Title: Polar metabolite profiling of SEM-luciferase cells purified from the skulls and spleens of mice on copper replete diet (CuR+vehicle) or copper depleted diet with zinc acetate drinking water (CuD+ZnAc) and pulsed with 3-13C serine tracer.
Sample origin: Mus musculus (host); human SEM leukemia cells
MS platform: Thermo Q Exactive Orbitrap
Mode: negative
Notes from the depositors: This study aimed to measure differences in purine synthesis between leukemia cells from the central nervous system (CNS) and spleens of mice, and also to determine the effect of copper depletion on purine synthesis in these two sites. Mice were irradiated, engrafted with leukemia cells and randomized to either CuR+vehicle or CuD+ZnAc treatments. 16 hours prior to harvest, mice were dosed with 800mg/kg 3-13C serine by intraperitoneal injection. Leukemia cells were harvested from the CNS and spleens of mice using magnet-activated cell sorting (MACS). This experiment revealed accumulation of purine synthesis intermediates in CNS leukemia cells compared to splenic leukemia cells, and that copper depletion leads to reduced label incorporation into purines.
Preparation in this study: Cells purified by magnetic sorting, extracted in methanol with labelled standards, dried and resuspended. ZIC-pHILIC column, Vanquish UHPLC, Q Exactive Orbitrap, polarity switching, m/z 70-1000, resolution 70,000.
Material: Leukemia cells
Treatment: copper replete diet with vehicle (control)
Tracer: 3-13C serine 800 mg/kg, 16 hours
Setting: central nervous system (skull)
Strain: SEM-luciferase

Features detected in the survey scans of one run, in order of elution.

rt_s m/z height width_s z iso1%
331 87.009 2.1e6 29 - -
331 760.970 1.9e6 81 - -
331 127.004 1.4e6 30 - -
331 263.041 1.1e6 23 - -
332 216.015 1.6e6 29 - -
332 273.006 5.3e5 25 - -
332 352.981 4.2e5 16 - -
333 102.020 3.3e6 23 - -
333 223.083 1.0e6 21 - -
333 124.988 9.9e5 12 - -
333 281.052 8.7e5 20 - -
333 517.213 7.0e5 29 - -
334 139.990 2.9e6 10 - -
334 605.004 7.2e5 19 - -
334 163.062 5.3e5 14 - -
334 243.063 5.0e5 45 - -
334 122.025 4.6e5 10 - -
334 126.020 4.4e5 93 - -
334 693.129 3.9e5 14 - -
336 155.000 3.0e6 23 - -
336 408.048 1.3e6 16 - -
336 425.005 8.9e5 20 - -
336 110.025 8.3e5 113 - -
336 99.007 4.9e5 44 - -
336 399.962 4.7e5 13 - -
336 258.092 4.6e5 9 - -
336 139.023 3.7e5 15 - -
338 395.023 5.0e5 9 - -
338 152.985 3.6e5 14 - -
338 835.907 3.2e5 19 - -
338 815.925 3.2e5 12 - -
338 88.108 2.4e5 9 - -
339 584.978 1.5e6 42 - -
340 208.974 4.1e5 7 - -
340 593.983 3.9e5 8 - -
342 128.072 3.3e5 10 - -
345 122.025 3.6e5 7 - -
346 759.975 3.7e6 47 - -
346 161.036 4.5e5 65 - -
346 265.149 3.8e5 15 - -
346 288.042 3.7e5 17 - -
346 418.045 2.8e5 16 - -
346 228.001 2.8e5 9 - -
346 298.157 2.0e5 8 - -
347 83.025 6.7e5 123 - -
347 280.105 2.9e5 15 - -
347 427.941 2.8e5 15 - -
347 156.013 2.1e5 8 - -
348 245.016 6.7e5 18 - -
348 164.072 5.3e5 29 - -
348 156.991 3.4e5 6 - -
348 214.010 1.6e5 14 - -
349 394.751 3.4e5 10 - -
349 226.013 3.0e5 15 - -
349 385.054 1.4e5 6 - -
351 141.017 3.7e6 30 1 7
351 537.010 2.4e6 14 1 24
351 217.021 1.0e6 20 - -
351 121.030 1.0e6 83 - -
351 300.018 8.2e5 22 - -
351 384.976 7.6e5 18 - -
351 464.005 5.6e5 8 - -
351 372.027 3.9e5 28 - -
351 187.023 3.8e5 16 - -
351 148.044 2.7e5 20 - -
352 100.004 2.1e6 17 - -
352 726.998 1.9e6 12 1 30
352 355.053 1.7e6 8 1 12
352 292.032 1.3e6 12 - -
352 337.042 1.2e6 14 - -
352 316.041 9.9e5 20 - -
352 553.005 7.7e5 9 - -
352 780.954 7.5e5 10 - -
352 246.024 4.9e5 20 - -
352 167.994 2.6e5 8 - -
352 802.934 2.6e5 6 - -
352 154.058 2.5e5 13 - -
352 269.132 2.5e5 13 - -
352 207.012 1.5e5 8 - -
353 212.003 4.5e5 27 - -
353 261.011 4.2e5 18 - -
353 84.009 2.0e5 10 - -
353 171.103 1.8e5 7 - -
354 200.020 5.0e5 32 - -
354 135.971 3.3e5 21 - -
354 122.025 3.1e5 6 - -
354 97.041 2.5e5 12 - -
354 146.909 2.2e5 17 - -
354 318.893 1.7e5 8 - -
355 207.052 1.8e6 54 - -
355 351.961 7.2e5 17 - -
355 247.027 5.5e5 8 - -
355 338.074 4.4e5 16 - -
355 488.993 4.2e5 10 - -
355 173.026 3.9e5 9 - -
355 301.021 3.2e5 10 - -
355 291.054 3.2e5 9 - -
355 249.026 3.0e5 9 - -
355 125.900 2.7e5 15 - -
356 275.022 2.0e6 15 1 12
356 363.039 1.9e6 18 1 13
356 236.005 1.5e6 15 - -
356 117.075 1.3e6 21 - -
356 728.996 1.1e6 12 1 31
356 520.964 1.0e6 15 - -
356 291.009 8.1e5 16 - -
356 425.990 7.1e5 10 - -
356 523.076 5.8e5 13 - -
356 782.951 5.1e5 15 - -
356 381.032 4.9e5 29 - -
356 447.060 4.9e5 16 - -
356 274.026 4.6e5 14 - -
356 317.019 3.4e5 12 - -
356 774.965 3.3e5 10 - -
356 175.062 2.9e5 9 - -
356 752.976 2.5e5 9 - -
356 293.033 2.5e5 7 - -
356 568.983 1.8e5 10 - -
357 124.992 3.5e6 16 - -
357 291.037 1.6e6 21 - -
357 159.011 1.5e6 12 - -
357 175.014 5.3e5 17 - -
357 362.043 5.0e5 21 - -
357 158.015 4.2e5 12 - -
357 173.046 3.8e5 16 - -
357 359.003 2.9e5 12 - -
357 347.044 2.8e5 9 - -
357 239.078 2.4e5 14 - -
357 558.023 2.4e5 10 - -
357 113.036 2.3e5 14 - -
357 163.077 2.1e5 18 - -
359 382.966 2.4e6 21 - -
359 120.070 2.2e6 22 - -
359 365.016 8.8e5 15 - -
359 377.055 5.8e5 17 - -
359 315.037 5.1e5 14 - -
359 389.054 4.4e5 16 - -
359 154.981 3.8e5 39 - -
359 237.062 3.8e5 17 - -
359 565.006 2.8e5 7 - -
359 294.180 2.1e5 16 - -
360 319.049 9.0e5 15 - -
360 203.037 5.0e5 13 - -
360 548.969 3.1e5 6 - -
360 124.004 3.1e5 25 - -
360 180.034 2.8e5 9 - -
360 256.095 2.6e5 15 - -
361 126.905 2.5e6 17 - -
361 557.020 1.1e6 15 - -
361 387.822 1.0e6 17 - -
361 116.036 8.5e5 26 - -
361 247.047 8.3e5 36 - -
361 389.820 6.1e5 16 - -
361 391.573 3.4e5 20 - -
361 359.063 3.2e5 8 - -
361 256.047 2.7e5 18 - -
362 365.011 8.1e5 13 - -
362 165.077 6.8e5 25 - -
362 335.063 6.2e5 18 - -
362 318.933 5.7e5 17 - -
362 215.838 5.3e5 15 - -
362 316.740 4.8e5 9 - -
362 118.051 2.8e5 13 - -
362 375.039 2.4e5 9 - -
363 373.023 1.4e6 29 - -
363 203.057 9.2e5 16 - -
363 203.020 8.8e5 16 - -
363 178.044 3.8e5 12 - -
363 171.067 2.9e5 18 - -
363 320.063 2.8e5 23 - -
363 292.040 2.4e5 14 - -
364 390.038 3.1e6 17 - -
364 333.047 2.5e6 16 1 14
364 286.920 2.2e6 52 - -
364 275.041 1.8e6 16 - -
364 287.042 1.3e6 18 - -
364 378.989 9.8e5 16 - -
364 383.969 5.3e5 20 - -
364 122.007 4.1e5 15 - -
364 129.031 4.1e5 88 - -
364 229.036 3.9e5 22 - -
364 151.052 3.6e5 18 - -
364 112.041 3.6e5 14 - -
364 155.010 2.9e5 13 - -
364 493.065 2.9e5 14 - -
364 91.250 2.7e5 12 - -
364 156.013 2.3e5 13 - -
364 393.051 2.3e5 13 - -
364 215.057 2.3e5 7 - -
366 241.021 3.5e6 7 - -
366 120.999 2.9e6 15 - -
366 187.098 2.8e6 15 - -
366 172.026 2.8e6 17 - -
366 518.965 2.7e6 14 1 30
366 127.004 2.4e6 18 - -
366 150.002 2.3e6 7 - -
366 165.997 2.2e6 15 - -
366 189.041 2.1e6 16 1 13
366 167.005 2.0e6 8 - -
366 142.015 1.9e6 17 - -
366 593.961 1.6e6 12 - -
366 386.974 1.4e6 15 1 15
366 197.031 1.3e6 7 - -
366 187.026 9.0e5 16 - -
366 123.015 8.5e5 8 - -
366 137.025 7.4e5 30 - -
366 476.162 7.3e5 17 - -
366 784.156 5.8e5 13 - -
366 167.035 5.7e5 15 - -
366 201.982 5.6e5 14 - -
366 157.015 5.1e5 44 - -
366 74.025 4.9e5 26 - -
366 200.057 4.2e5 17 - -
366 187.073 4.1e5 15 - -
366 579.002 3.8e5 14 - -
366 255.013 3.5e5 31 - -
366 334.991 3.4e5 9 - -
366 373.079 3.2e5 21 - -
366 405.069 2.7e5 12 - -
366 242.079 2.5e5 6 - -
367 409.044 2.6e6 14 - -
367 380.987 2.4e6 33 - -
367 249.062 1.5e6 51 - -
367 151.027 1.2e6 12 - -
367 219.015 8.9e5 48 - -
367 274.482 8.2e5 11 - -
367 503.050 7.3e5 10 - -
367 381.971 6.8e5 15 - -
367 137.036 6.3e5 32 - -
367 189.022 6.2e5 15 - -
367 435.079 6.2e5 16 - -
367 261.981 5.8e5 38 - -
367 307.970 5.4e5 9 - -
367 408.060 4.7e5 10 - -
367 405.030 4.5e5 32 - -
367 407.065 4.4e5 17 - -
367 100.012 4.2e5 30 - -
367 291.975 4.1e5 18 - -
367 244.008 4.1e5 13 - -
367 525.046 4.0e5 10 - -
367 142.051 3.8e5 41 - -
367 431.096 3.7e5 16 - -
367 422.064 3.6e5 11 - -
367 465.071 3.6e5 7 - -
367 495.064 3.4e5 11 - -
367 425.005 3.1e5 13 - -
367 227.006 3.0e5 31 - -
367 573.093 3.0e5 21 - -
367 145.051 3.0e5 23 - -
367 201.052 2.4e5 8 - -
367 140.036 2.4e5 9 - -
367 319.068 2.3e5 10 - -
368 245.039 2.5e6 131 1 17
368 460.079 2.1e6 24 - -
368 275.980 1.8e6 30 - -
368 219.052 1.8e6 16 - -
368 296.477 1.5e6 8 - -
368 231.052 9.9e5 24 - -
368 423.060 9.7e5 30 - -
368 278.014 9.5e5 15 - -
368 351.980 8.3e5 35 - -
368 379.979 6.1e5 41 - -
368 199.025 5.7e5 32 - -
368 345.024 4.9e5 12 - -
368 477.071 4.3e5 37 - -
368 216.979 3.5e5 8 - -
368 132.031 3.3e5 18 - -
368 118.015 3.1e5 69 - -
368 164.029 2.4e5 20 - -
369 265.057 2.7e6 16 1 11
369 287.059 1.3e6 23 - -
369 256.237 1.0e6 68 - -
369 228.997 9.1e5 8 - -
369 305.052 9.1e5 50 - -
369 193.036 7.1e5 14 - -
369 408.048 6.3e5 10 - -
369 343.066 5.5e5 24 - -
369 397.042 4.7e5 16 - -
369 433.064 4.2e5 17 - -
369 213.002 4.1e5 60 - -
369 405.050 3.2e5 15 - -
369 171.041 3.0e5 13 - -
369 305.041 2.9e5 15 - -
370 159.030 1.5e6 22 - -
370 293.052 1.2e6 22 - -
370 288.918 1.2e6 50 - -
370 164.989 8.3e5 36 - -
370 260.988 7.6e5 29 - -
370 125.025 6.5e5 41 - -
370 231.990 6.2e5 52 - -
370 261.075 5.8e5 10 - -
370 233.982 5.5e5 51 - -
370 392.049 5.4e5 26 - -
370 454.093 5.2e5 14 - -
370 257.968 4.3e5 43 - -
370 213.041 4.2e5 20 - -
370 140.982 4.1e5 29 - -
370 243.024 3.9e5 7 - -
370 594.963 3.5e5 10 - -
370 212.003 3.5e5 6 - -
370 156.002 2.9e5 17 - -
370 369.009 2.6e5 7 - -
370 451.075 2.1e5 9 - -
371 168.078 1.5e6 13 - -
371 475.072 8.8e5 16 - -
371 319.988 8.0e5 17 - -
371 232.974 7.4e5 45 - -
371 199.010 3.8e5 17 - -
371 381.990 3.7e5 29 - -
371 291.054 3.6e5 11 - -
371 118.999 3.5e5 29 - -
371 387.020 3.5e5 26 - -
371 217.017 3.1e5 9 - -
372 72.993 2.2e6 89 - -
372 304.038 1.5e6 23 - -
372 218.036 1.4e6 10 - -
372 479.087 1.4e6 28 - -
372 196.979 1.1e6 40 - -
372 487.096 8.6e5 23 - -
372 139.990 6.0e5 36 - -
372 199.171 4.8e5 67 - -
372 101.061 4.7e5 73 - -
372 230.991 4.5e5 35 - -
372 163.041 3.9e5 15 - -
372 476.663 3.8e5 29 - -
372 286.063 3.3e5 23 - -
372 155.035 3.0e5 36 - -
372 171.988 2.7e5 9 - -
372 535.113 2.7e5 9 - -
372 458.041 2.6e5 24 - -
372 257.971 2.6e5 7 - -
374 260.055 1.3e6 16 - -
374 186.087 9.9e5 14 - -
374 401.059 9.8e5 46 - -
374 545.114 9.5e5 15 1 33
374 261.076 8.8e5 13 - -
374 194.992 7.2e5 41 - -
374 253.033 5.9e5 21 - -
374 183.988 5.6e5 15 - -
374 125.901 4.9e5 17 - -
374 143.108 4.9e5 51 - -
374 281.029 4.1e5 16 - -
374 261.043 3.9e5 18 - -
374 233.048 3.8e5 10 - -
374 413.072 3.6e5 11 - -
374 478.089 3.2e5 29 - -
374 129.092 2.5e5 25 - -
375 243.052 3.3e6 26 1 14
375 531.118 2.7e6 17 1 27
375 153.020 1.8e6 24 - -
375 374.079 1.1e6 11 - -
375 212.076 1.1e6 62 - -
375 297.047 1.1e6 11 - -
375 457.061 1.1e6 17 - -
375 183.030 1.0e6 28 - -
375 149.046 9.0e5 13 - -
375 202.049 8.8e5 15 - -
375 162.041 6.4e5 50 - -
375 143.035 6.1e5 29 - -
375 298.157 5.2e5 56 - -
375 277.038 5.0e5 18 - -
375 217.987 4.4e5 29 - -
375 127.040 4.3e5 15 - -
375 222.983 4.0e5 13 - -
375 283.045 3.7e5 21 - -
375 679.020 3.7e5 10 - -
375 351.075 2.9e5 16 - -
375 382.983 2.8e5 15 - -
376 201.041 3.2e6 44 1 10
376 277.057 2.3e6 32 - -
376 453.090 2.1e6 22 - -
376 169.015 1.9e6 22 - -
376 469.085 1.3e6 21 - -
376 458.904 1.1e6 47 - -
376 225.041 7.1e5 31 - -
376 530.121 7.0e5 13 - -
376 182.995 6.4e5 26 - -
376 460.901 6.3e5 21 - -
376 114.937 6.2e5 46 - -
376 206.992 5.3e5 23 - -
376 279.037 4.6e5 11 - -
376 115.077 4.4e5 46 - -
376 389.073 4.3e5 6 - -
376 493.083 4.0e5 22 - -
376 112.017 4.0e5 25 - -
376 241.036 3.9e5 40 - -
376 276.073 3.4e5 24 - -
376 464.119 3.2e5 10 - -
376 179.035 3.1e5 24 - -
376 156.031 3.1e5 46 - -
376 297.244 2.9e5 53 - -
376 109.030 2.7e5 16 - -
376 151.002 2.4e5 17 - -
376 304.049 2.2e5 8 - -
377 141.020 2.9e6 17 - -
377 283.265 2.8e6 68 - -
377 113.025 1.8e6 29 - -
377 189.091 7.3e5 14 - -
377 152.036 6.1e5 51 - -
377 193.012 4.6e5 17 - -
